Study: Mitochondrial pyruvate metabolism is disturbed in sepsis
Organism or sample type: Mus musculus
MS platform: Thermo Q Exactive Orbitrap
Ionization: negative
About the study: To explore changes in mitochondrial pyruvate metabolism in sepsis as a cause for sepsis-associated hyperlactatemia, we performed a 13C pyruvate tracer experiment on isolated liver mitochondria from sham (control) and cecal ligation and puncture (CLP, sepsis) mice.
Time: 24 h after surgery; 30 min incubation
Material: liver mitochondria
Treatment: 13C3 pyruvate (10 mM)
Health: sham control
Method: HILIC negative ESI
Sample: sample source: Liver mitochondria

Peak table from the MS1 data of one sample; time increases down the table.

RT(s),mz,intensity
1371,230.175,1.4e6
1373,901.146,5.4e5
1374,254.102,1.2e6
1375,116.928,1.0e7
1375,450.071,1.0e6
1375,258.133,1.3e7
1375,210.077,1.1e7
1376,327.263,2.0e6
1376,73.029,4.0e6
1377,328.047,7.1e5
1378,455.275,1.4e6
1378,294.131,9.6e5
1379,213.132,8.0e6
1379,169.087,2.6e6
1379,471.270,8.0e5
1379,156.139,1.9e6
1379,441.259,5.7e5
1380,498.317,5.0e5
1380,422.202,1.4e6
1380,125.097,8.3e5
1381,73.029,6.3e6
1381,188.092,1.9e6
1381,285.180,1.4e6
1381,441.296,1.0e6
1381,237.123,6.1e5
1381,425.264,1.6e6
1383,128.108,1.4e7
1384,512.333,4.9e5
1384,99.009,1.0e6
1385,439.280,4.0e6
1385,469.291,2.2e6
1385,456.314,4.6e5
1386,116.928,1.1e7
1386,238.144,3.4e6
1386,209.105,1.1e6
1386,220.134,6.9e5
1386,511.338,6.8e5
1386,497.322,5.1e5
1386,415.243,5.0e5
1386,312.144,4.7e5
1387,453.296,8.2e6
1387,455.311,1.9e6
1387,322.131,1.5e6
1387,467.275,5.6e5
1387,169.123,5.5e5
1387,298.164,1.7e6
1388,226.139,2.5e6
1388,228.148,2.1e6
1388,308.146,1.7e6
1388,475.278,7.7e5
1388,226.180,5.6e5
1388,271.165,5.4e5
1389,227.141,1.4e6
1389,212.136,5.6e5
1389,226.139,2.7e6
1389,454.299,2.3e6
1389,328.247,9.8e5
1390,260.149,1.0e7
1390,436.218,3.3e6
1390,481.291,1.4e6
1390,525.354,9.9e5
1390,286.128,9.1e5
1390,241.107,6.3e5
1390,262.120,5.2e5
1390,385.269,5.1e5
1391,129.092,1.6e6
1392,580.433,5.9e5
1392,507.343,1.7e6
1392,354.063,1.1e6
1393,223.145,5.3e6
1393,165.055,5.4e5
1394,353.278,7.5e6
1394,270.243,5.6e6
1394,225.100,7.1e5
1394,172.134,5.3e5
1397,201.113,1.8e6
1397,244.118,1.5e6
1397,283.137,5.9e5
1398,226.150,1.1e6
1398,116.928,9.4e6
1398,194.082,5.0e5
1399,282.133,3.7e6
1399,271.154,9.7e5
1399,262.180,9.0e5
1399,315.118,6.8e5
1399,539.333,4.6e5
1401,372.201,9.7e5
1402,325.175,6.3e5
1402,314.196,2.2e6
1402,226.150,8.2e5
1403,210.113,5.7e6
1403,180.103,2.2e6
1403,301.212,1.4e6
1405,224.092,1.2e6
1405,99.009,1.0e6
1406,300.144,1.1e6
1406,211.116,6.7e5
1407,116.928,1.0e7
1407,244.154,5.0e6
1407,314.159,1.3e6
1407,258.170,1.1e6
1407,241.191,9.5e5
1407,185.118,7.2e5
1407,198.088,7.1e5
1407,139.076,5.0e6
1407,223.082,1.2e6
1407,226.150,5.3e5
1409,379.295,1.1e6
1410,251.115,9.0e5
1412,343.258,2.5e6
1412,196.097,1.9e6
1412,282.206,1.3e6
1412,215.128,4.5e6
1413,99.009,9.4e5
1413,283.238,8.8e5
1415,339.299,1.3e6
1415,329.206,5.1e5
1417,206.118,3.1e6
1419,99.009,8.5e5
1421,156.103,1.3e7
1421,266.175,1.2e7
1421,212.165,8.2e6
1421,127.113,1.6e6
1421,238.108,1.1e6
1422,340.210,1.4e7
1422,99.009,1.0e6
1422,292.154,4.6e5
1423,213.168,1.1e6
1423,341.214,2.8e6
1423,411.321,1.1e6
1424,352.156,1.0e6
1424,295.201,7.4e5
1424,343.185,6.7e5
1425,264.123,1.6e6
1425,168.139,1.1e6
1425,316.167,7.8e5
1426,252.087,6.2e5
1427,208.097,7.0e5
1428,375.276,4.6e5
1429,274.128,1.2e6
1429,229.144,5.8e5
1429,141.092,1.1e7
1429,270.133,6.4e6
1429,399.321,4.2e6
1429,209.066,4.0e6
1429,253.155,3.2e6
1429,207.150,2.8e6
1429,220.097,2.1e6
1429,184.097,2.1e6
1429,224.165,1.5e6
1429,355.221,4.6e5
1429,276.136,4.5e5
1431,142.095,9.4e5
1431,287.196,8.3e5
1431,123.081,1.4e6
1431,169.123,1.0e6
1432,285.253,6.8e5
1433,213.113,7.0e6
1433,400.324,1.1e6
1433,300.180,9.2e6
1433,260.149,5.9e6
1433,270.090,1.3e6
1436,242.175,7.9e6
1436,313.211,2.8e6
1436,582.448,6.7e5
1436,299.232,6.3e5
1436,222.149,2.5e6
1436,242.132,1.7e6
1436,272.149,1.4e6
1436,225.113,6.0e5
1437,224.092,2.6e6
1437,114.092,1.5e6
1437,181.123,4.5e5
1438,196.134,5.9e6
1438,152.144,4.7e5
1439,483.306,1.9e6
1439,485.322,1.3e6
1439,327.263,1.1e6
1439,483.270,6.4e5
1439,497.286,4.7e5
1440,452.213,3.3e6
1440,244.143,2.9e6
1440,140.108,1.6e6
1440,192.139,9.7e5
1440,241.155,4.7e5
1440,342.063,5.0e6
1440,97.066,5.3e5
1441,242.134,2.3e6
1441,198.149,2.1e6
1441,324.141,1.4e6
1441,557.344,8.9e5
1441,305.134,7.1e5
1441,242.132,2.9e6
1441,507.268,5.5e5
1442,471.306,6.9e5
1442,242.150,6.1e5
1442,253.191,7.5e5
1442,239.147,5.4e5
1443,285.261,7.0e6
1443,537.317,1.6e6
1443,355.258,1.3e6
1444,245.146,5.2e5
1444,247.154,4.5e5
1445,354.190,1.5e6
1445,251.131,6.0e5
1445,286.265,5.8e5
1445,274.201,2.1e6
1445,513.354,1.1e6
1445,283.173,4.5e5
1446,270.206,1.8e6
1446,264.123,6.4e5
1446,330.227,1.8e6
1447,271.084,9.4e5
1448,527.333,7.0e5
1449,73.029,5.6e6
1449,242.146,1.3e6
1451,270.087,1.4e6
1451,324.191,6.3e5
1452,281.186,1.3e6
1452,269.087,1.4e7
1452,240.160,1.2e7
1452,521.322,1.6e6
1452,226.150,1.1e6
1452,326.159,8.6e5
1453,199.133,1.0e6
1453,271.173,5.5e5
1453,100.933,1.1e7
1453,497.358,9.6e5
1453,471.297,4.5e5
1454,438.214,5.2e5
1454,522.326,4.7e5
1455,469.291,9.9e6
1455,541.349,1.1e6
1455,508.338,8.5e5
1456,270.170,3.6e6
1456,455.311,1.1e6
1456,284.102,5.5e5
1456,497.322,5.4e5
1456,116.928,1.0e7
1456,436.218,7.7e6
1456,297.180,1.7e6
1456,491.273,8.5e5
1456,309.149,7.8e5
1457,171.122,5.1e6
1457,128.108,4.4e6
1457,226.136,2.3e6
1457,476.281,2.3e6
1457,467.312,1.5e6
1457,96.960,5.6e5
1457,553.312,5.5e5
1457,450.233,5.2e5
1457,453.279,5.0e5
1457,289.139,4.8e5
1457,228.151,6.0e6
1457,226.133,1.1e6
1457,652.490,1.0e6
1458,526.357,7.1e5
1458,580.433,5.8e5
1458,456.314,5.4e5
1458,456.304,5.4e5
1458,453.312,8.0e5
1458,524.342,4.6e5
1459,228.148,4.4e6
1459,493.327,7.0e5
1459,311.121,5.9e5
1460,249.031,6.4e5
1460,308.146,4.3e6
1460,326.068,2.0e6
1461,475.278,7.9e6
1461,226.139,5.2e6
1461,182.155,2.6e6
1461,126.129,2.0e6
1461,113.024,1.8e6
1461,284.149,1.7e6
1461,322.131,1.5e6
1461,262.120,1.3e6
1461,507.343,9.1e5
1461,406.206,8.6e5
1461,388.196,6.0e5
1461,628.282,5.8e5
1461,133.923,4.5e5
1461,523.338,1.5e6
1461,539.333,1.3e6
1462,509.323,4.9e5
1462,724.411,4.7e5
1462,324.120,1.0e6
1462,495.343,6.4e5
1462,226.233,5.3e5
1463,74.033,2.9e6
1464,226.054,1.1e6
1464,226.158,5.3e5
1465,226.150,4.2e6
1465,301.175,6.3e5
1465,226.109,6.6e5
1466,258.133,9.0e6
1466,285.180,1.3e6
1466,437.221,6.5e5
1466,243.123,4.8e5
1467,226.152,2.3e6
1468,512.333,1.5e6
1468,201.132,4.6e5
1470,99.009,1.0e6
1470,241.191,4.6e5
1471,200.129,3.8e6
1471,147.030,8.1e5
1472,481.327,4.8e5
1472,525.354,2.1e6
1473,226.139,1.2e6
1475,258.170,2.2e6
1476,574.386,8.4e5
1478,142.124,4.9e6
1478,312.126,1.2e6
1478,251.175,6.2e5
1480,327.191,6.7e5
1480,566.454,2.1e6
1480,197.118,2.1e6
1480,241.127,4.7e5
1481,292.154,1.0e6
1481,234.113,5.5e5
1482,310.164,3.3e6
1482,567.457,8.2e5
1482,338.268,6.1e5
1482,191.107,5.1e5
1482,399.321,1.3e7
1482,345.209,1.0e6
1482,385.269,6.9e5
1482,301.248,6.5e5
1482,370.258,5.8e5
1483,511.338,2.9e6
1483,156.099,5.2e5
1484,330.190,6.7e5
1484,343.258,3.7e6
1485,210.149,1.2e7
1485,242.175,6.7e6
1485,228.131,1.4e6
1485,370.185,1.3e6
1485,320.161,1.3e6
1485,344.205,5.4e6
1485,184.134,3.4e6
1485,306.181,6.6e5
1486,345.273,6.0e5
1486,213.149,9.2e5
1487,227.128,1.1e7
1487,240.123,3.7e6
1487,266.139,1.9e6
1487,167.071,6.7e5
1488,344.261,7.9e5
1488,285.253,6.2e5
1488,166.123,5.8e5
1488,340.138,9.2e5
1488,289.164,9.1e5
1488,267.207,7.2e5
1489,340.303,8.6e5
1490,243.170,3.8e6
1490,283.238,1.2e6
1490,324.143,8.6e5
1490,302.196,2.0e6
1490,225.160,5.5e5
1491,372.201,5.6e5
1492,238.108,3.2e6
1492,138.092,6.8e5
1492,411.121,6.3e5
1492,255.207,5.8e5
1492,334.177,4.6e5
1493,220.097,5.4e5
1493,313.183,6.5e5
1493,315.227,6.5e5
1494,296.149,1.3e6
1494,340.174,6.9e5
1494,556.360,4.5e5
1495,328.174,9.7e5
1495,186.077,8.5e5
1496,329.206,9.8e5
1496,339.299,4.1e6
1496,312.180,3.8e6
1496,306.133,5.6e5
1497,375.276,1.0e6
1497,341.206,7.2e5
1497,210.149,1.4e7
1497,228.160,1.2e7
1499,509.359,1.8e6
1501,229.163,1.5e6
1501,347.232,1.5e6
1502,211.153,2.2e6
1502,237.160,4.9e5
1503,268.154,4.1e6
1503,144.111,4.8e5
1503,277.191,4.8e5
1504,254.175,4.5e6
1504,252.196,1.4e6
1505,143.108,6.1e6
1505,352.156,6.6e5
1505,225.149,4.9e5
1505,130.944,1.4e7
1505,116.928,8.6e6
1505,94.981,7.0e5
1505,269.158,6.7e5
1505,321.180,5.5e5
1505,253.167,5.3e5
1507,318.182,8.3e5
